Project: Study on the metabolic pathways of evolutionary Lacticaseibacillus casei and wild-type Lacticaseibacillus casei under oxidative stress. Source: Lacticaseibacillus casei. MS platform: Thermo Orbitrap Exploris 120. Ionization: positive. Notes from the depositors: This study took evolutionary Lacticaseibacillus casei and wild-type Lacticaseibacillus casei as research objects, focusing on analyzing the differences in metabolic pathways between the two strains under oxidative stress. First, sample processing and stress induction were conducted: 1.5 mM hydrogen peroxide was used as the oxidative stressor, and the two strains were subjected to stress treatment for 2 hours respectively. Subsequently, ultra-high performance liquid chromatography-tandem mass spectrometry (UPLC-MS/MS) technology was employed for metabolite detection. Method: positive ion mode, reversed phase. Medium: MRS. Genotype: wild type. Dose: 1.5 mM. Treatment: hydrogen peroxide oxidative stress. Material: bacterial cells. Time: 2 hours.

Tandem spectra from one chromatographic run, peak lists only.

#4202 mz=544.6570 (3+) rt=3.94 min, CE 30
mass	Abundance
151.0967	12
155.0703	31
157.0867	12
175.0967	14
177.1122	100
181.0869	11
195.1228	22
199.0970	9
221.1387	10
229.1557	17
239.1488	14
243.1223	10
283.1756	13
287.1472	8

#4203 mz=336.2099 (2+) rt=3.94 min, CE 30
mass	Abundance
72.0808	36
86.0964	83
120.0807	100
126.0550	9
132.1019	43
134.6045	7
171.1490	21
183.1306	9
195.1125	17
199.1441	12
217.1333	9
245.1280	8
296.1968	9
342.1808	27

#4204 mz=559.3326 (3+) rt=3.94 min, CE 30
mass	Abundance
153.0552	10
155.0703	42
157.0862	11
175.0967	22
177.1122	100
181.0863	13
195.1225	22
199.0971	11
239.1499	15
243.1219	13
263.1397	12
283.1754	14
360.1940	18
361.1942	20

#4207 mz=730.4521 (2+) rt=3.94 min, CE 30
mass	Abundance
151.0967	12
155.0704	34
157.0860	13
175.0964	22
177.1122	100
195.1230	27
199.0971	17
221.1390	13
239.1492	28
243.1224	15
283.1755	22
287.1481	14
327.2006	18
331.1749	12

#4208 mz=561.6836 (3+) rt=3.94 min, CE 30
mass	Abundance
151.0964	11
155.0707	18
157.0863	12
175.0957	19
177.1121	100
195.1229	20
221.1387	20
226.9319	11
239.1486	23
243.1235	10
283.1750	17
327.2012	11
371.2276	11
415.2533	11

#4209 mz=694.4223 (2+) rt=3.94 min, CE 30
mass	Abundance
155.0701	24
175.0966	17
177.1121	100
195.1225	18
199.0970	13
221.1386	17
239.1490	30
243.1220	12
283.1753	23
287.1489	12
327.2033	18
331.1757	12
371.2260	16
459.2781	10

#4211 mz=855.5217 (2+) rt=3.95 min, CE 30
mass	Abundance
155.0701	17
157.0861	10
175.0968	19
177.1121	100
181.0859	8
195.1232	10
199.0968	8
221.1383	15
239.1492	17
283.1751	17
287.1491	7
327.2005	13
371.2289	13
415.2545	8

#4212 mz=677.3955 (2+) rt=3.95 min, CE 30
mass	Abundance
151.0966	11
155.0706	44
157.0865	13
175.0965	25
177.1123	100
195.1225	27
199.0965	15
221.1384	9
226.9369	11
239.1493	21
243.1234	15
283.1754	17
287.1476	14
327.2007	11

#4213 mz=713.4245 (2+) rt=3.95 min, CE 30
mass	Abundance
151.0969	12
153.0546	10
155.0705	43
157.0849	11
175.0969	31
177.1123	100
178.1161	8
181.0865	9
195.1226	23
199.0963	19
221.1385	11
229.1548	8
239.1492	14
243.1225	14

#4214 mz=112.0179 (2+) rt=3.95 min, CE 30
mass	Abundance
79.9967	39
88.0043	8
88.5063	7
89.0020	75
91.0090	9
91.5047	69
99.5123	7
100.0138	11
100.5099	100
101.0112	11
112.0179	54
117.9595	11
135.9701	10
140.9755	9

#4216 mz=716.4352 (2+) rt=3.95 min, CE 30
mass	Abundance
155.0702	27
157.0863	10
175.0966	24
177.1121	100
195.1232	21
199.0967	12
221.1385	14
239.1485	30
243.1231	16
283.1755	21
287.1490	12
327.2028	15
331.1760	11
371.2278	12

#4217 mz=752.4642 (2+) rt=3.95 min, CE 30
mass	Abundance
151.0967	16
155.0704	33
175.0964	29
177.1121	100
195.1225	24
199.0965	21
221.1392	17
239.1495	25
243.1230	16
283.1755	23
287.1501	13
327.2005	14
331.1755	12
371.2264	11

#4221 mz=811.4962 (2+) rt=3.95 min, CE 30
mass	Abundance
155.0700	23
157.0860	8
175.0965	23
177.1121	100
181.0862	9
195.1227	9
221.1381	13
239.1494	16
263.1390	21
283.1754	15
327.2010	15
360.1914	24
361.1972	17
371.2260	11

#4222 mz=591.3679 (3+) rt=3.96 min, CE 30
mass	Abundance
151.0963	9
155.0702	25
157.0865	8
175.0960	20
177.1121	100
195.1226	24
199.0967	12
221.1384	16
239.1482	21
243.1218	10
265.1646	11
283.1755	17
327.2017	15
371.2266	14

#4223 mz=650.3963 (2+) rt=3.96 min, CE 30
mass	Abundance
137.0595	25
151.0966	12
155.0704	28
175.0966	18
177.1121	100
195.1227	23
199.0968	17
221.1384	16
239.1483	27
243.1219	14
279.1007	16
283.1748	26
327.1997	15
371.2294	15

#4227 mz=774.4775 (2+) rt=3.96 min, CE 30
mass	Abundance
151.0968	12
155.0702	25
157.0858	9
175.0965	26
177.1121	100
195.1227	12
199.0961	12
221.1383	13
239.1485	18
243.1219	15
283.1740	22
287.1490	10
327.2003	10
331.1759	10

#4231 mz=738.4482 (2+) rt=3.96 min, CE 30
mass	Abundance
155.0699	18
157.0860	10
175.0969	16
177.1122	100
195.1226	19
199.0964	11
221.1378	15
239.1487	23
243.1220	9
283.1746	23
287.1483	11
327.1994	19
371.2279	12
415.2534	9

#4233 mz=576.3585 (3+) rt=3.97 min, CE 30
mass	Abundance
151.0966	9
155.0699	21
175.0968	20
177.1121	100
178.1161	8
195.1234	15
221.1391	23
226.9437	8
239.1508	20
283.1743	15
287.1480	7
327.2001	8
371.2280	9
415.2552	8

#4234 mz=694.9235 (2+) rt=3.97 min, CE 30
mass	Abundance
151.0963	9
155.0699	28
157.0862	9
175.0967	24
177.1120	100
195.1223	20
199.0963	14
221.1384	15
239.1488	28
243.1228	16
283.1745	26
327.2030	21
331.1748	12
371.2279	12

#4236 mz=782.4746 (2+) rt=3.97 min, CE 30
mass	Abundance
155.0700	21
157.0861	8
175.0966	26
177.1121	100
181.0854	9
195.1230	12
199.0966	10
221.1384	11
239.1488	20
243.1236	11
283.1762	23
287.1491	11
327.2016	19
371.2279	12

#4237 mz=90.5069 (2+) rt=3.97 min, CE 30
mass	Abundance
44.0495	100

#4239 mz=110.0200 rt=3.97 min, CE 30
mass	Abundance
42.0338	19
68.9934	7
77.9987	100
78.9989	19
82.9966	5
87.0040	82
88.0042	37
89.0083	10
90.0082	7
97.0095	3
98.0135	6
99.0135	5
110.0200	42

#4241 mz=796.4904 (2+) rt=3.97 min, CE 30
mass	Abundance
155.0700	34
157.0861	10
175.0964	27
177.1122	100
195.1233	20
199.0965	15
221.1376	17
239.1490	24
243.1225	10
283.1743	20
287.1490	13
327.2018	18
371.2264	14
375.2003	11

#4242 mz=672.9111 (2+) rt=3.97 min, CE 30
mass	Abundance
155.0703	8
175.0963	6
177.1122	26
221.1381	5
239.1489	8
283.1756	7
327.2013	5
360.1915	5
361.1962	5
376.2220	10
377.2266	14
473.2755	41
474.2789	100
475.2804	17

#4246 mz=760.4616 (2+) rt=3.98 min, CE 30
mass	Abundance
155.0703	25
157.0856	11
175.0963	21
177.1122	100
195.1221	16
199.0966	10
221.1386	15
239.1496	22
243.1227	10
283.1759	25
287.1489	9
327.2012	17
331.1751	8
371.2280	12

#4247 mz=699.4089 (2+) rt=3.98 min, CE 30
mass	Abundance
151.0971	8
155.0703	44
175.0968	17
177.1122	100
178.1160	10
195.1221	16
199.0966	18
226.9426	11
239.1494	22
243.1219	10
283.1760	12
287.1500	14
327.2027	12
331.1755	9

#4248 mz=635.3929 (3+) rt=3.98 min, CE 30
mass	Abundance
155.0705	24
157.0859	11
175.0962	18
177.1121	100
195.1230	20
199.0970	13
221.1383	15
233.1295	11
239.1493	22
243.1228	11
261.1247	14
283.1750	24
327.2019	12
371.2276	11

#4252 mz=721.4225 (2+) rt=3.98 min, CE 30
mass	Abundance
155.0701	51
157.0855	16
175.0972	16
177.1120	100
195.1221	19
221.1378	14
226.9198	14
226.9471	13
239.1484	23
263.1395	19
283.1754	19
287.1488	12
360.1910	42
361.1948	30

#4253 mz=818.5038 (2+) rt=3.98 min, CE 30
mass	Abundance
155.0701	25
157.0865	10
175.0965	23
177.1120	100
195.1229	13
199.0962	13
221.1386	15
226.9315	12
239.1494	23
283.1748	25
327.2007	14
371.2268	12
375.2026	10
415.2531	9

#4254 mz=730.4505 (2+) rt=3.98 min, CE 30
mass	Abundance
151.0970	11
155.0703	34
157.0861	11
175.0964	24
177.1121	100
195.1224	19
199.0970	14
221.1385	12
229.1548	14
239.1481	23
243.1226	10
283.1750	22
287.1481	10
327.2003	21

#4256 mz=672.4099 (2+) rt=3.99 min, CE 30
mass	Abundance
155.0702	9
175.0969	6
177.1122	28
195.1217	5
239.1482	8
243.1228	6
245.1280	6
279.1707	5
283.1743	9
360.1900	6
376.2224	12
377.2258	12
473.2755	50
474.2784	100

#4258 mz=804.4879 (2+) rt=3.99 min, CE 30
mass	Abundance
155.0704	17
175.0966	15
177.1120	100
195.1222	12
199.0957	9
221.1377	15
239.1488	20
243.1227	11
283.1754	16
327.2003	17
371.2260	9
415.2560	9
419.2283	9
463.2490	8

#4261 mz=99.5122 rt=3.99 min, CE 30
mass	Abundance
56.0492	26
58.0289	67
61.0264	26
69.0336	100
71.0491	42
72.0444	39
82.0648	32
83.0857	33

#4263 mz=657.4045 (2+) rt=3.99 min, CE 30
mass	Abundance
137.0598	27
151.0965	25
155.0705	42
157.0856	15
175.0965	19
177.1122	100
195.1227	31
199.0962	21
226.9268	13
239.1484	38
283.1750	33
287.1483	17
327.2010	17
360.1903	14

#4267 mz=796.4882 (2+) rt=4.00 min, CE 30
mass	Abundance
155.0705	24
175.0965	19
177.1120	100
195.1229	14
199.0962	10
215.1396	12
221.1377	15
226.9348	20
239.1489	17
243.1247	10
283.1757	14
287.1474	11
327.2008	12
331.1745	11

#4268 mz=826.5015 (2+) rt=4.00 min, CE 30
mass	Abundance
155.0702	19
175.0967	17
177.1120	100
195.1242	8
221.1385	16
225.1133	8
226.9348	15
239.1492	18
283.1750	21
327.2014	26
371.2270	13
415.2522	7
419.2242	8
566.5551	28

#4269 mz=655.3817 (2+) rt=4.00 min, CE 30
mass	Abundance
137.0600	31
155.0701	35
175.0964	11
177.1118	100
195.1220	18
199.0961	18
215.1399	11
229.1549	14
239.1483	18
243.1222	23
283.1764	19
327.1991	14
433.5079	11
737.5740	12

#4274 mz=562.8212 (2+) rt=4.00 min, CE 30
mass	Abundance
118.0864	23
120.0807	18
133.0859	63
171.1490	47
199.1082	38
227.1029	43
229.1183	18
237.1600	28
342.1795	25
344.1814	40
455.2654	40
472.2924	20
583.3244	100
584.3261	26

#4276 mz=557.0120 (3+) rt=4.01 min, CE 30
mass	Abundance
151.0972	9
155.0706	14
157.0853	9
175.0964	10
177.1123	100
195.1225	16
199.0966	13
221.1383	16
239.1492	21
283.1756	23
287.1493	11
327.2011	18
371.2267	15
415.2572	10

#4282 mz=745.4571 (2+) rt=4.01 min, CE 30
mass	Abundance
155.0707	24
157.0865	15
175.0962	18
177.1124	100
195.1224	21
215.1396	10
219.1212	11
221.1391	19
239.1483	21
243.1224	15
283.1742	17
327.2019	15
371.2268	15
800.6318	9

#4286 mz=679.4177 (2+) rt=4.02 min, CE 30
mass	Abundance
151.0968	12
155.0702	31
157.0860	11
175.0963	24
177.1121	100
195.1231	22
199.0964	15
221.1386	13
239.1490	30
243.1224	10
244.1288	10
283.1753	22
327.2023	14
331.1743	10

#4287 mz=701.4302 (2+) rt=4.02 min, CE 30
mass	Abundance
153.0547	12
155.0699	41
175.0966	26
177.1120	100
178.1148	15
195.1228	30
199.0964	12
221.1372	12
239.1493	30
243.1216	15
283.1748	29
287.1484	22
327.2007	21
371.2252	13

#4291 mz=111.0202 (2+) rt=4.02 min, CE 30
mass	Abundance
69.9935	6
78.9989	52
83.9967	7
88.0042	63
89.0018	6
90.5069	90
91.5046	9
99.5121	100
100.0140	6
100.5098	9
111.0202	50
115.9639	15
133.9747	13
138.9800	10

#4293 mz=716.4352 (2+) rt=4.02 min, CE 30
mass	Abundance
155.0700	19
157.0864	11
175.0969	20
177.1120	100
195.1227	20
199.0977	10
221.1392	17
239.1492	23
243.1234	11
283.1741	28
327.2014	21
363.1657	10
371.2289	12
459.2758	9

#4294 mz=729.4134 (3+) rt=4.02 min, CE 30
mass	Abundance
177.1126	27
199.1087	38
200.1392	96
227.1028	73
342.1796	28
344.1815	86
455.2662	41
583.3235	100
584.3248	29
638.3508	42
834.4736	46
926.5024	43
933.5370	46
1032.6100	46

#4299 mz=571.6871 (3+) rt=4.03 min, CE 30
mass	Abundance
155.0702	29
175.0971	24
177.1122	100
183.1489	13
195.1247	16
221.1387	20
230.1134	28
239.1491	30
283.1746	26
287.1508	17
327.2019	18
337.2237	16
371.2274	17
415.2542	14

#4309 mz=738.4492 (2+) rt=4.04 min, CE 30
mass	Abundance
155.0707	26
175.0972	18
177.1125	100
178.1154	9
195.1224	18
199.0969	24
221.1385	18
229.1550	15
239.1511	23
243.1227	15
283.1750	29
287.1506	9
327.2019	23
419.2244	13

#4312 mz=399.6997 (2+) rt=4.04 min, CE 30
mass	Abundance
85.0283	13
89.0596	7
116.0706	100
120.0806	7
136.0756	23
162.0913	7
233.1286	22
233.1644	4
261.1236	10
261.1595	6
275.1752	15
303.1700	16
359.1967	9
377.2057	4

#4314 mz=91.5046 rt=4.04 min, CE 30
mass	Abundance
41.1980	61
45.0529	100

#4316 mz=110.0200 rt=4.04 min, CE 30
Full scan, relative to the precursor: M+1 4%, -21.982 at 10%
mass	Abundance
42.0338	20
68.9934	8
77.9987	100
78.9989	19
87.0040	91
88.0042	54
89.0082	15
90.0083	10
97.0095	6
98.0136	11
99.0135	5
110.0199	87

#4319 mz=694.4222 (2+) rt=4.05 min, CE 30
mass	Abundance
155.0705	23
166.6927	10
175.0964	23
177.1121	100
195.1224	21
199.0966	15
221.1395	20
239.1497	24
243.1225	14
272.6592	10
283.1758	36
287.1468	14
371.2296	13
375.2020	13

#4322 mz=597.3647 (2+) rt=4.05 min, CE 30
mass	Abundance
131.0703	8
133.0859	100
134.0892	5
137.0598	8
151.0962	7
155.0704	12
157.0851	4
175.0972	5
177.1122	22
195.1226	11
199.0959	5
239.1486	8
243.1240	4
283.1732	5

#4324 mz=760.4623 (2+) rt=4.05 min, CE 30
mass	Abundance
155.0706	19
177.1125	100
195.1225	20
201.1119	14
221.1384	19
233.2039	10
239.1485	19
283.1748	19
287.1522	10
327.2020	18
371.2261	11
375.2026	14
459.2813	10
1056.9172	10

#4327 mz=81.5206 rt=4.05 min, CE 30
mass	Abundance
40.0181	25
54.0339	100
79.0176	27

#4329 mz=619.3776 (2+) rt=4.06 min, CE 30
mass	Abundance
131.0707	6
133.0859	100
134.0885	4
137.0599	7
151.0967	7
153.0542	4
155.0707	13
175.0961	6
177.1118	22
195.1229	9
199.0968	6
221.1401	4
239.1489	5
283.1751	5

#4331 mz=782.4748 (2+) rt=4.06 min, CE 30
mass	Abundance
155.0701	19
157.0860	11
175.0968	16
177.1122	100
195.1225	16
199.0964	9
221.1380	10
239.1496	18
283.1750	22
327.2023	14
331.1749	9
371.2263	10
375.2019	8
415.2536	8

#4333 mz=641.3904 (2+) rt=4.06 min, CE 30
mass	Abundance
133.0858	100
134.0901	4
137.0603	7
151.0967	5
155.0704	13
175.0962	5
177.1120	24
195.1224	10
199.0953	5
229.1535	5
239.1491	5
283.1760	7
287.1508	4
327.2020	4

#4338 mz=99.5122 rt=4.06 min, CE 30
mass	Abundance
55.0545	46
58.0289	64
69.0333	100
72.0442	67
82.0651	47

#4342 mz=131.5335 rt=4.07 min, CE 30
mass	Abundance
78.9989	7
86.0964	100
88.0042	15
111.0201	30
112.0177	3

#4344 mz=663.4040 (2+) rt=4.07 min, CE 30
mass	Abundance
153.0546	19
155.0703	38
175.0965	18
177.1121	89
195.1222	29
199.0974	30
229.1548	18
239.1490	27
243.1220	21
283.1758	23
371.2276	18
495.2653	100
551.3303	71
607.3922	26

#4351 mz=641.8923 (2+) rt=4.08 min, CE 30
mass	Abundance
134.0891	23
137.0599	36
151.0965	22
153.0549	14
155.0704	52
175.0954	22
177.1122	100
195.1226	32
199.0961	26
221.1380	16
239.1487	33
243.1230	20
283.1743	28
327.2008	15

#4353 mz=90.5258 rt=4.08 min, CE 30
mass	Abundance
44.0495	100

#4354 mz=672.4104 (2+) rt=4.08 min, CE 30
mass	Abundance
155.0701	10
177.1119	44
201.1115	11
229.1549	19
239.1498	9
245.1339	13
283.1749	11
298.9753	9
360.1935	14
376.2229	17
377.2259	18
473.2770	66
474.2781	100
486.6191	9

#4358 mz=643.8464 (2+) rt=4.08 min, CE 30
mass	Abundance
199.1078	57
213.1600	14
227.1026	97
229.1182	29
342.1809	53
344.1819	100
345.1838	12
427.2699	21
455.2663	54
472.2921	24
486.2739	13
555.3274	16
583.3235	99
584.3248	26

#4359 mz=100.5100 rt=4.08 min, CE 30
mass	Abundance
59.0604	100

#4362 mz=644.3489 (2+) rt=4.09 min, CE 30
mass	Abundance
199.1077	55
213.1594	16
227.1026	100
229.1181	31
342.1811	56
344.1819	97
345.1840	15
427.2713	22
455.2659	54
456.2674	15
472.2941	26
555.3308	14
583.3239	96
584.3266	32

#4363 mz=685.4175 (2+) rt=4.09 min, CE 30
mass	Abundance
151.0964	27
155.0706	49
157.0858	28
177.1125	100
181.0847	16
195.1225	45
195.1727	15
199.0952	18
229.1541	19
239.1496	33
243.1237	31
327.2046	18
1191.4680	15

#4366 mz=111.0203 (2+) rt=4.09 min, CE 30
mass	Abundance
69.9936	6
78.9989	56
83.9967	8
88.0042	60
89.0018	6
90.5069	99
91.5046	11
99.5122	100
100.0141	6
100.5099	13
111.0202	49
115.9641	16
133.9746	12
138.9801	10

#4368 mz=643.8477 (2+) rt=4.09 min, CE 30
mass	Abundance
199.1078	52
213.1604	14
227.1025	100
229.1183	29
247.1289	13
342.1811	58
344.1819	97
345.1857	12
427.2700	23
455.2660	50
472.2931	23
555.3282	18
583.3236	95
584.3276	26

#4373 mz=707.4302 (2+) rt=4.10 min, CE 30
mass	Abundance
155.0706	44
157.0861	23
175.0966	26
177.1118	100
201.1123	20
217.3734	19
226.9176	27
226.9429	38
239.1493	41
830.6010	24

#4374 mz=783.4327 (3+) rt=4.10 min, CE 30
mass	Abundance
177.1121	32
197.1287	28
200.1391	31
227.1029	83
242.1503	31
308.1969	28
344.1805	100
455.2649	32
583.3264	85
584.3224	32
638.3490	35
926.4958	58
927.4969	31
933.5383	27

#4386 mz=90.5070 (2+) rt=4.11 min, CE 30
mass	Abundance
44.0495	100
72.0807	3

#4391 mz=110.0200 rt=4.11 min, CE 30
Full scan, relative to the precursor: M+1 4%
mass	Abundance
42.0338	19
68.9933	8
69.9936	3
77.9987	96
78.9989	22
87.0040	87
88.0042	62
89.0082	18
90.0083	10
97.0094	7
98.0136	11
99.0133	5
110.0199	100

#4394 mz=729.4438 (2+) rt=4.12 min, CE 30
mass	Abundance
177.1122	100
283.1776	33
292.8545	36
327.1986	34
379.6230	33
441.0701	29
672.7819	34
1321.1267	33

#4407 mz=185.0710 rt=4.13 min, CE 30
mass	Abundance
70.0652	2
86.0599	2
99.9691	10
116.9720	6
117.9796	57
127.9752	9
139.9879	8
140.9956	16
143.9590	15
161.9691	4
185.0711	100

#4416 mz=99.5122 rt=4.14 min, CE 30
mass	Abundance
58.0289	90
69.0335	100
72.0441	54
83.0131	40

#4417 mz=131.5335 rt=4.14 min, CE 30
mass	Abundance
42.0338	3
78.9989	10
86.0964	100
88.0042	19
100.0142	4
111.0202	42
112.0179	5

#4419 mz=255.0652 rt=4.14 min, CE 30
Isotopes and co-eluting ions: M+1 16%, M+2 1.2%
mass	Abundance
199.0751	1
255.0648	100

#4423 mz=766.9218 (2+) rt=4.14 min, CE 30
mass	Abundance
169.1337	51
199.1077	21
227.1026	41
244.1289	17
310.1392	23
344.1801	47
381.2130	63
409.2072	100
455.2668	30
472.2937	19
480.2833	27
508.2782	45
583.3248	80
926.4996	60

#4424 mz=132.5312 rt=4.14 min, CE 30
mass	Abundance
79.9967	4
86.0964	100
87.0996	6
89.0019	8
100.0140	3
112.0178	17

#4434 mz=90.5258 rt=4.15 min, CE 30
mass	Abundance
44.0495	100
72.0809	3

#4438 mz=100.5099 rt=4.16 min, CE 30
mass	Abundance
59.0604	100

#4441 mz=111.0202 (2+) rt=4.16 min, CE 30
mass	Abundance
78.9989	56
83.9968	10
88.0042	56
89.0018	6
90.5069	100
91.0089	6
91.5046	8
99.5122	96
100.0140	6
100.5100	8
111.0202	54
115.9641	16
133.9746	12
138.9800	9

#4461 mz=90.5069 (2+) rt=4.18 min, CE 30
mass	Abundance
44.0495	100
45.0529	4
72.0808	4

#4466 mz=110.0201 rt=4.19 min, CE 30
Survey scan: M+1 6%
mass	Abundance
42.0338	20
68.9934	8
69.9936	3
77.9987	88
78.9989	25
87.0040	78
88.0042	71
89.0083	18
90.0083	9
97.0095	7
98.0137	12
99.0135	6
110.0200	100

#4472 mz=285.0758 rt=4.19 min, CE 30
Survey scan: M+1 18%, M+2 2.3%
mass	Abundance
270.0529	2
285.0754	100

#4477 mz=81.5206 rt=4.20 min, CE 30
mass	Abundance
40.0182	29
42.0339	37
54.0340	100
79.0543	27

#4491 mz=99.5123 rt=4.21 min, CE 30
mass	Abundance
56.0775	30
58.0289	71
69.0334	100
72.0443	48
83.0853	41

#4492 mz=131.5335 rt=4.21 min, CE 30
mass	Abundance
42.0338	4
78.9990	11
86.0964	100
88.0042	22
100.0140	4
111.0202	53
112.0178	7
115.9641	3

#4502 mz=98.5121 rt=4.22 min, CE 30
mass	Abundance
43.0176	46
56.9648	67
57.0700	71
70.0652	100
71.0494	58

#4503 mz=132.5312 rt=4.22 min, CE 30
mass	Abundance
79.9967	5
86.0964	100
87.0997	6
89.0020	9
100.0140	4
112.0179	21
